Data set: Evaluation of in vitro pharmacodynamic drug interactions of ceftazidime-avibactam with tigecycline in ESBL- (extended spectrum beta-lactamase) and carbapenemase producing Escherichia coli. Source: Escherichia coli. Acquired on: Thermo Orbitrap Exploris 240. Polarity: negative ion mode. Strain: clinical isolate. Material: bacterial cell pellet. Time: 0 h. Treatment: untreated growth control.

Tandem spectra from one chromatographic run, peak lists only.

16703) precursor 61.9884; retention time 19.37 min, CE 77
strong (>30%): 61.9885
medium (5-30%): 45.9935

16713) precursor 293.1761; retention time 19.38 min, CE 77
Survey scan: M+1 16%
strong (>30%): 220.1471 221.1549 236.1058
medium (5-30%): 71.0142 192.1165
weak (<5%): 96.9609 221.1827 236.1342 274.8819 293.1793

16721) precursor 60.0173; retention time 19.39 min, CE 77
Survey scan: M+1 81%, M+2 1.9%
strong (>30%): 60.0173
weak (<5%): 59.0141 59.9854

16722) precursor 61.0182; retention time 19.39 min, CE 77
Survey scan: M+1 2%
strong (>30%): 61.0182
weak (<5%): 60.9933

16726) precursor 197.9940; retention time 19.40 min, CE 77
strong (>30%): 47.1640 48.1557 90.5696 171.0690 179.9841

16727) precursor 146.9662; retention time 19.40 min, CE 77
strong (>30%): 61.9884
medium (5-30%): 45.9936 82.0416 105.0463

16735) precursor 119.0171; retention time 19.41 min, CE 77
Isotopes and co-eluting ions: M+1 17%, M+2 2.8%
strong (>30%): 76.9701 119.0170
medium (5-30%): 59.9676 60.9752 94.9811 101.0068
weak (<5%): 72.0591

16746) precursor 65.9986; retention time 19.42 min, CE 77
strong (>30%): 65.9986
medium (5-30%): 49.4201 59.7109

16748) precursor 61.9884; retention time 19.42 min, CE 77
strong (>30%): 61.9885
medium (5-30%): 45.9935

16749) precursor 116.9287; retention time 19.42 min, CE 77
strong (>30%): 99.9259 116.9286
medium (5-30%): 90.0101
weak (<5%): 85.0050 92.0312

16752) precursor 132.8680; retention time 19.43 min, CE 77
strong (>30%): 132.8680
medium (5-30%): 41.0146 65.0147 106.0413
weak (<5%): 91.0304

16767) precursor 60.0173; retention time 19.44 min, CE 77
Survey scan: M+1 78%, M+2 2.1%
strong (>30%): 60.0173
weak (<5%): 59.9855

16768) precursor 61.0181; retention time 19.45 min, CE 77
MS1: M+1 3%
strong (>30%): 61.0182
weak (<5%): 60.9931

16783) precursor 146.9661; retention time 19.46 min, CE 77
strong (>30%): 61.9885
medium (5-30%): 41.0145 45.9934 78.9468 105.0462
weak (<5%): 78.0768

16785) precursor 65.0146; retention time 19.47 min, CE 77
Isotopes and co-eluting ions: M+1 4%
strong (>30%): 65.0146
weak (<5%): 64.0067

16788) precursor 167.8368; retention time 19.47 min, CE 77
strong (>30%): 132.8681
medium (5-30%): 167.8366
weak (<5%): 43.0487 102.9175

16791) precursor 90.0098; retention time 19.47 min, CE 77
strong (>30%): 90.0099
medium (5-30%): 41.9307 45.2615 50.8599 55.7629 67.3258 70.5500

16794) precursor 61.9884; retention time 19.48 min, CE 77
strong (>30%): 61.9885
medium (5-30%): 45.9935

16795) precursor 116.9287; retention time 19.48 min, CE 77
strong (>30%): 99.9260 116.9287
weak (<5%): 90.0099

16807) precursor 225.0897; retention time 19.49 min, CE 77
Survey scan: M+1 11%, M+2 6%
strong (>30%): 78.1836

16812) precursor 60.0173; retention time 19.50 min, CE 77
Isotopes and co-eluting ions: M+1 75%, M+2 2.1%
strong (>30%): 60.0173
weak (<5%): 59.9854

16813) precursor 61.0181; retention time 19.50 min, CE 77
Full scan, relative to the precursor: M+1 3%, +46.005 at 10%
strong (>30%): 61.0182
weak (<5%): 60.9932

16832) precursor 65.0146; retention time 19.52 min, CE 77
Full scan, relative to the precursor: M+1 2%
strong (>30%): 65.0147
weak (<5%): 64.0068

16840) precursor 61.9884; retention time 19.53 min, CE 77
strong (>30%): 61.9885
medium (5-30%): 45.9935

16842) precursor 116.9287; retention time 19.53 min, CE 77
strong (>30%): 99.9260 116.9286
weak (<5%): 90.0099 99.9653

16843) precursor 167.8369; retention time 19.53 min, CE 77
strong (>30%): 132.8681
medium (5-30%): 67.1050 167.8382
weak (<5%): 73.1937

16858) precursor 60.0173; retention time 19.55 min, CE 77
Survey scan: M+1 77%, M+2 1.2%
strong (>30%): 60.0173
weak (<5%): 59.9855

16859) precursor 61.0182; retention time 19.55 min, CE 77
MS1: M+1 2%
strong (>30%): 61.0182
weak (<5%): 60.9932

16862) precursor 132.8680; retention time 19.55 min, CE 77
strong (>30%): 132.8682
medium (5-30%): 65.0147 91.0308 106.0414
weak (<5%): 41.0146 92.0262

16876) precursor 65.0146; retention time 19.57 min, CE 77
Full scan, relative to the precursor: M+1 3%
strong (>30%): 65.0146
weak (<5%): 64.0068

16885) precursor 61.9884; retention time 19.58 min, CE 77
strong (>30%): 61.9885
medium (5-30%): 45.9935

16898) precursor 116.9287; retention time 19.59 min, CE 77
strong (>30%): 99.9260 116.9287
weak (<5%): 90.0095

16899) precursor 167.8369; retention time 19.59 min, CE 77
strong (>30%): 132.8680
medium (5-30%): 167.8375
weak (<5%): 66.0102 154.8957

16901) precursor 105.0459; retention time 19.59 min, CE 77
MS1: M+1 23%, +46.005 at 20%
strong (>30%): 105.0461
medium (5-30%): 40.0194 64.0194
weak (<5%): 98.9083

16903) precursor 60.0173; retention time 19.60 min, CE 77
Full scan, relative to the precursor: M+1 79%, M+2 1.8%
strong (>30%): 60.0173
weak (<5%): 59.9854

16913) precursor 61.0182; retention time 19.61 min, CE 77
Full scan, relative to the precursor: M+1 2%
strong (>30%): 61.0182
weak (<5%): 40.9513

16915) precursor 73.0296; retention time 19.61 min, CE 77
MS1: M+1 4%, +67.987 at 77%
strong (>30%): 73.0296

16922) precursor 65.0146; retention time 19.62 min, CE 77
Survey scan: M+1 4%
strong (>30%): 65.0147
weak (<5%): 64.0068

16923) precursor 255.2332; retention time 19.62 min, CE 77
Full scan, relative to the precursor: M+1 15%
strong (>30%): 255.2331
weak (<5%): 62.7147

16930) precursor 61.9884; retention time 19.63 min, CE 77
strong (>30%): 61.9885
medium (5-30%): 45.9935

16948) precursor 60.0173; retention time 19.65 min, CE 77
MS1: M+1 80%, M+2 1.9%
strong (>30%): 60.0173
weak (<5%): 59.9854

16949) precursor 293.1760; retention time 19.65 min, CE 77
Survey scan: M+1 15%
strong (>30%): 220.1472 221.1550 236.1057
medium (5-30%): 71.0141 192.1163 274.8815
weak (<5%): 96.9603 148.0528 218.0936 293.1780

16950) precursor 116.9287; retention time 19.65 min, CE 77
strong (>30%): 99.9260 116.9287
weak (<5%): 90.0098

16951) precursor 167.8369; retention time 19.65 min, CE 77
strong (>30%): 132.8681
medium (5-30%): 167.8376
weak (<5%): 56.7461 61.6907 65.2600 78.9763

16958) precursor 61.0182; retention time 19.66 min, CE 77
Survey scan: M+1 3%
strong (>30%): 61.0182
weak (<5%): 60.9932

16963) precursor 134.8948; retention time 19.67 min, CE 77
strong (>30%): 134.8948
medium (5-30%): 99.9260
weak (<5%): 77.0303

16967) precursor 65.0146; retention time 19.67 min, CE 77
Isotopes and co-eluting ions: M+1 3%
strong (>30%): 65.0146
weak (<5%): 64.0068

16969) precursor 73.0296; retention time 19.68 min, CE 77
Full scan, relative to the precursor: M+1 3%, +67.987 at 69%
strong (>30%): 73.0296
weak (<5%): 60.8475

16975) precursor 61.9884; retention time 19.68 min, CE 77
strong (>30%): 61.9885
medium (5-30%): 45.9935

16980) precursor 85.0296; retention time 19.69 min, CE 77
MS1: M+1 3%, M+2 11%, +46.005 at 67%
strong (>30%): 82.3295 85.0301

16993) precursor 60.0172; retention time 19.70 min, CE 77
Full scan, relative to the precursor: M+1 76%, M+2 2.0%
strong (>30%): 60.0173
weak (<5%): 59.9854

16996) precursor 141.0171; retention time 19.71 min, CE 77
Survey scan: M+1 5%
strong (>30%): 59.0139
weak (<5%): 64.9510 133.0549

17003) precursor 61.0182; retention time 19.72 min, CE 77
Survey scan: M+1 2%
strong (>30%): 61.0181
weak (<5%): 60.9932

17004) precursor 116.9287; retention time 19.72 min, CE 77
strong (>30%): 99.9259 116.9287
weak (<5%): 90.0099 109.0613

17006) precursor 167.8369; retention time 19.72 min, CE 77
strong (>30%): 132.8680
medium (5-30%): 167.8371
weak (<5%): 67.2827 127.6736

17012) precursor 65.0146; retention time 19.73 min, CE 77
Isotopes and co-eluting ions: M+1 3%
strong (>30%): 65.0146
weak (<5%): 64.0068

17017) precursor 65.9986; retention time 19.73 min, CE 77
strong (>30%): 65.9986
weak (<5%): 40.7931 42.6287 54.3722

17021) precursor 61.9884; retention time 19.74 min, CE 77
strong (>30%): 61.9885
medium (5-30%): 45.9935

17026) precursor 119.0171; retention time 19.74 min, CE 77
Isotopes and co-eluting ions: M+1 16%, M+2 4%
strong (>30%): 76.9702 119.0172
medium (5-30%): 59.9673 60.9751 101.0065
weak (<5%): 65.9931 88.0903 94.9808

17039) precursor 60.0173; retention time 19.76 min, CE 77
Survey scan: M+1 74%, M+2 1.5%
strong (>30%): 60.0173
weak (<5%): 59.9854
